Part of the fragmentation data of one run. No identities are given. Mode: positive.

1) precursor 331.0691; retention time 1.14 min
81.0328:36 110.0349:40 112.0531:31 130.0512:32 135.0306:220 136.0621:801 137.0456:58 137.0636:36 152.0569:999 153.0426:108

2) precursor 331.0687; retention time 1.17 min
81.0335:57 110.0360:55 135.0295:190 136.0617:915 137.0608:55 152.0569:999 153.0416:102

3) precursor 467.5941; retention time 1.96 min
81.0335:72 110.0724:51 112.0498:168 136.0613:999 137.0655:56 152.0588:147 216.0895:128

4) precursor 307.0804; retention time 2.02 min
84.0801:42 86.0960:48 97.0282:63 129.1001:53 135.0297:220 136.0615:999 137.0633:80 152.0572:964 153.0426:94

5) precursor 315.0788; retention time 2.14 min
97.0271:65 135.0310:209 136.0673:55 152.0567:999 153.0400:111 153.0545:82

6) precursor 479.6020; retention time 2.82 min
81.0339:75 102.0527:47 112.0517:81 119.0346:41 126.0663:59 135.0306:46 136.0621:999 137.0628:93 152.0574:922 153.0576:84 158.0992:55 161.0606:71 203.1225:103 216.0889:225 230.1174:64 231.0957:38

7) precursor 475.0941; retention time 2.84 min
81.0329:92 126.0649:40 136.0621:999 137.0645:97 152.0564:113 216.0888:147

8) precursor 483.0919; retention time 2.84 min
81.0327:113 112.0492:44 135.0305:72 136.0619:709 137.0634:66 152.0568:999 153.0409:38 153.0587:103 161.0613:31 216.0887:172

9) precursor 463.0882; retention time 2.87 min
81.0332:94 112.0502:698 113.0523:35 120.0654:45 136.0617:999 137.0636:85 152.0570:85 161.0597:45 187.1440:327 188.1482:33 215.1396:44 216.0883:175 231.0983:110

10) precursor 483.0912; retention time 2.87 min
81.0334:127 112.0499:50 135.0298:78 136.0617:601 137.0647:54 152.0568:999 153.0585:77 161.0585:57 216.0875:149

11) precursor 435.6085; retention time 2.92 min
81.0333:137 110.0348:32 112.0502:888 113.0548:32 129.1012:39 135.0302:65 136.0620:999 137.0637:107 152.0571:866 153.0576:80 161.0595:78 188.0687:40 216.0889:332 217.0886:49 232.0839:38

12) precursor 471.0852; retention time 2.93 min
81.0318:166 86.0983:40 112.0502:518 113.0541:41 126.0926:193 135.0287:77 136.0619:999 137.0637:101 143.1182:67 152.0571:634 161.0607:136 186.1254:64 188.0700:47 211.1048:54 216.0903:143 285.1548:139

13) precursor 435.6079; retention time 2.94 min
81.0325:77 112.0503:452 120.0808:35 130.0642:35 135.0305:80 136.0616:999 137.0646:43 147.0760:49 152.0569:845 153.0597:83 161.0581:60 192.0762:33 216.0881:182 217.0901:36 332.0754:35

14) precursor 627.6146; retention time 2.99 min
81.0327:150 112.0502:542 126.0645:36 136.0620:999 137.0655:82 152.0573:633 153.0583:53 161.0614:147 192.0762:60 216.0888:397 217.0911:59 232.0851:102 290.0516:31 305.0532:65 332.0751:65 385.0805:33 492.0733:39 624.0346:88 625.0371:60

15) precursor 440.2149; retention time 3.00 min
81.0329:44 110.0710:287 112.0510:31 126.0651:43 136.0617:999 137.0619:53 143.1181:91 152.0574:145 156.0760:50 162.1016:47 171.1146:38 199.1082:101 216.0885:116 217.1193:125 221.1045:87 227.1028:79 235.1191:57 249.1000:48 267.1115:67 355.1646:45 356.1465:59 378.1373:35 396.1523:57 424.1461:43

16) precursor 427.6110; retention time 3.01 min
81.0329:83 112.0506:182 120.0834:36 129.1023:89 135.0310:42 136.0618:999 137.0649:100 152.0563:348 201.1261:38 216.0885:140

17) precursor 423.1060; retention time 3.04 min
81.0327:98 95.0219:39 110.0694:42 112.0502:635 113.0522:47 120.0803:49 129.1021:53 136.0619:999 137.0653:111 152.0575:155 175.1171:32 216.0875:56 223.1104:45

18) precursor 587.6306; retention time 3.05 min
81.0329:156 86.0965:43 95.0239:45 112.0503:715 113.0545:42 135.0313:35 136.0616:999 137.0640:116 152.0566:576 153.0580:61 161.0592:148 162.0623:43 215.1005:34 216.0879:420 217.0907:74 232.0842:55 332.0791:80 492.0607:34

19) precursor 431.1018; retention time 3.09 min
81.0326:208 84.0424:42 86.0951:52 95.0232:37 110.0732:30 112.0502:616 127.0502:56 135.0299:44 136.0618:999 152.0569:797 153.0592:35 161.0600:91 187.1435:39 216.0888:56 305.0491:39

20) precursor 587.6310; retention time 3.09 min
81.0324:78 112.0498:255 135.0309:33 136.0619:999 137.0633:71 152.0568:445 161.0592:52 184.0727:32 192.0786:39 216.0880:311 343.1690:34

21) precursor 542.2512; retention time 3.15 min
129.1009:62 136.0754:309 152.0567:66 160.0765:72 173.0551:56 178.0872:122 183.0763:31 200.1060:32 201.0878:36 201.1233:61 223.1083:999 224.1114:95 234.1446:91 235.1461:44 251.1034:151 272.1252:52 302.0997:67 344.1935:34 345.1778:70 362.2059:45 373.1399:47 433.2372:40

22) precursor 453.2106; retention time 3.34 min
110.0710:38 115.0865:43 120.0808:999 121.0839:92 129.0653:34 129.1022:39 136.0770:51 140.0816:84 141.1014:39 158.0928:53 173.0561:71 175.1191:146 177.1026:822 178.1052:92 187.1448:53 191.1169:39 195.1127:31 205.0975:165 231.0629:32 244.0928:53 255.1454:353 256.1460:43 270.0710:37 272.1706:138 288.0843:102 326.1835:64 343.2099:261 344.2128:80 359.1215:44

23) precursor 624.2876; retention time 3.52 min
159.1127:50 477.9903:38 540.0068:107 558.0156:36 622.0288:999

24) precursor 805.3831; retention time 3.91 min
84.0804:34 120.0802:66 129.1021:999 130.0856:48 130.1059:54 147.1129:100 209.0944:70 213.0881:103 217.0821:51 226.1193:437 227.0695:46 227.1212:65 244.1291:370 262.1404:143 326.1721:90 327.1699:33 337.1506:37 355.1604:104 373.1705:60 409.2088:62 410.2109:33 413.2000:32 496.2402:122 497.2484:56 524.2313:44 542.2461:78 585.2504:52 597.2850:131 598.2908:44 641.3119:56 683.3484:45 683.8464:34 696.3581:49 698.3391:49 796.8787:49 805.3808:924

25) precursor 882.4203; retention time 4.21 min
114.0544:186 129.1021:463 133.0603:214 201.0869:340 213.1239:240 229.0827:546 244.0947:927 244.1293:151 245.0779:210 246.1079:592 273.0728:144 276.1721:356 326.1710:132 343.1991:107 347.1936:576 348.1954:110 357.1429:999 358.1452:179 374.1248:124 402.1161:228 405.2152:125 442.2286:121 470.2260:575 471.2315:118 494.2595:491 495.2598:172 531.1593:128 553.2578:239 554.2650:128 571.2668:331 623.3066:248 682.3053:259 694.3434:386 695.3370:125 772.2593:111 829.3602:138

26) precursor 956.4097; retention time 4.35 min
172.0616:124 217.0832:98 245.0782:703 246.0797:69 256.1655:73 287.0884:433 288.0908:63 358.1637:60 369.1250:126 388.1381:107 416.1303:999 417.1331:172 418.1331:55 429.2008:54 483.2137:54 500.1664:50 501.2217:116 511.2019:66 529.2153:741 530.2165:182 531.2175:58 557.1876:71 582.2363:50 600.2515:807 601.2525:268 671.2883:563 672.2888:209 701.2401:69 784.3705:263 785.3755:117 815.2847:95 883.4363:140 884.4378:81 930.3085:138 931.3171:76 956.4106:183

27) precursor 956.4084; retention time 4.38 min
86.0941:44 102.0536:60 120.0801:43 172.0607:147 217.0831:44 245.0771:490 256.1671:72 287.0891:311 288.0947:61 358.1639:66 369.1243:130 388.1355:68 416.1314:999 417.1406:142 501.2209:65 511.2021:56 529.2147:714 530.2179:158 531.2237:72 557.1912:48 600.2502:804 601.2551:221 644.2315:47 671.2877:424 672.2955:159 673.2992:49 702.2442:45 784.3748:215 785.3801:64 786.3806:44 815.2899:51 883.4410:103 884.4582:43 930.3153:137 931.3132:58 956.4114:175

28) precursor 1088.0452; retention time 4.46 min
129.1008:181 159.0921:669 160.0947:67 187.0888:44 268.1313:55 278.1518:42 284.1394:48 296.1612:78 357.1556:265 358.1650:60 375.1693:122 375.2228:148 428.1956:75 429.1943:46 454.2098:61 472.2148:102 473.2259:40 575.3432:86 595.3225:64 714.3860:48 834.9127:77 835.4166:75 875.4385:36 876.4515:44 891.9477:63 900.4629:958 900.9634:999 901.4683:423 901.9648:244 902.4645:70 951.4548:41 970.4866:50 993.4951:68 993.9978:94 994.5098:39 1088.0432:341

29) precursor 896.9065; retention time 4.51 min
172.0602:203 215.1377:63 217.0816:65 245.0779:685 246.0823:88 250.1236:101 256.1671:86 287.0891:573 288.0945:69 312.1559:52 355.2361:52 358.1635:58 388.1401:132 416.1308:999 417.1339:125 429.2054:56 438.1851:90 439.1900:55 483.2147:54 501.2194:72 525.2180:64 529.2143:659 530.2188:193 582.2375:106 600.2515:607 601.2538:197 671.2889:506 672.2921:109 685.3628:83 696.2809:81 697.2937:53 784.3729:214 785.3726:72 811.3083:186 812.3102:78 883.4416:102

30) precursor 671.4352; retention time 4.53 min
86.0962:125 185.1660:154 187.1077:73 197.1273:32 199.1819:405 201.1262:33 213.1611:138 215.1041:91 227.1767:999 228.1800:143 233.1150:143 295.2390:44 326.2438:39 328.1880:113 332.1835:73 340.2603:481 341.2614:104 411.3326:83 439.3257:86 441.2762:46 554.3550:45 671.4300:43

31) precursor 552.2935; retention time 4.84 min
86.0947:70 104.1067:241 120.0802:38 184.0740:999 185.0759:53 217.0802:32 359.2232:44 377.2288:175 378.2323:40 534.2826:59 552.2903:181

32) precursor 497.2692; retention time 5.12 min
93.0710:37 107.0856:33 119.0875:34 126.0217:999 133.1013:31 159.1173:73 161.1353:42 163.1127:30 173.1324:48 185.1321:52 189.1281:43 191.1431:31 199.1503:59 208.0645:77 213.1634:59 225.1642:33 227.1425:38 229.1606:59 237.1624:41 269.1925:48 309.2578:69 319.2448:119 320.2471:64 337.2523:442 338.2581:112 343.1325:76 355.2623:448 356.2681:112 462.2689:152 463.2718:45 480.2811:222 481.2794:66

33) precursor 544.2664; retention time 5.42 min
184.0741:40 443.3154:20 542.2507:51 544.2687:999

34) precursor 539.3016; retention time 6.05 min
86.0958:45 104.1066:212 125.0003:45 184.0740:999 185.0766:33 441.3351:131 442.3380:41 459.3454:217 460.3481:61 481.2338:83 524.3138:41

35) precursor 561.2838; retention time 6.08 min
86.0963:20 104.1069:181 142.9385:156 146.9816:80 184.0737:34 359.2593:30 381.2412:31 505.2326:456 506.2366:89 561.2836:999

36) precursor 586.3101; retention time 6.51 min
104.1065:341 146.9821:181 184.0725:55 313.2745:129 437.2030:49 459.2491:999 460.2538:310 461.2560:37 518.3217:481 519.3271:133 520.3325:50 531.2502:117

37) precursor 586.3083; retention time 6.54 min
104.1076:232 146.9816:131 184.0736:55 313.2749:100 363.1891:49 437.2094:66 459.2482:999 460.2512:242 461.2528:44 518.3232:398 519.3259:152 531.2516:132

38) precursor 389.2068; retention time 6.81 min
126.0256:45 157.0245:71 184.0744:44 197.0576:92 279.0960:128 371.1939:99 372.2107:41 389.2067:999

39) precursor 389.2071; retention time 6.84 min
109.0970:48 116.9929:60 157.0242:99 197.0568:70 198.0615:68 251.0970:71 279.0987:71 280.1054:68 371.1952:133 389.2068:999

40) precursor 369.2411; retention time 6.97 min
81.0714:411 93.0708:348 119.0856:606 121.1008:292 122.0968:602 129.0692:598 131.0856:981 133.1000:324 134.0966:400 143.0854:317 145.0983:327 146.0958:999 147.1018:480 148.1129:264 155.0905:271 158.1031:275 159.1176:289 172.1126:331 174.1280:411 175.1328:724 176.1413:379 184.0718:264 214.9858:432 352.2695:546

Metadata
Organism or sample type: Kyphosus hawaiiensis
Mass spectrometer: maXis
Preparation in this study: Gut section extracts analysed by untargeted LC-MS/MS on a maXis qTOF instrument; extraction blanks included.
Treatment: Sargassum diet
Setting: farmed
Material: pyloric caeca
Dataset: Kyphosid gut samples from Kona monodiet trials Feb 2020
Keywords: fish, seaweed, digestion, metabolomics
Repository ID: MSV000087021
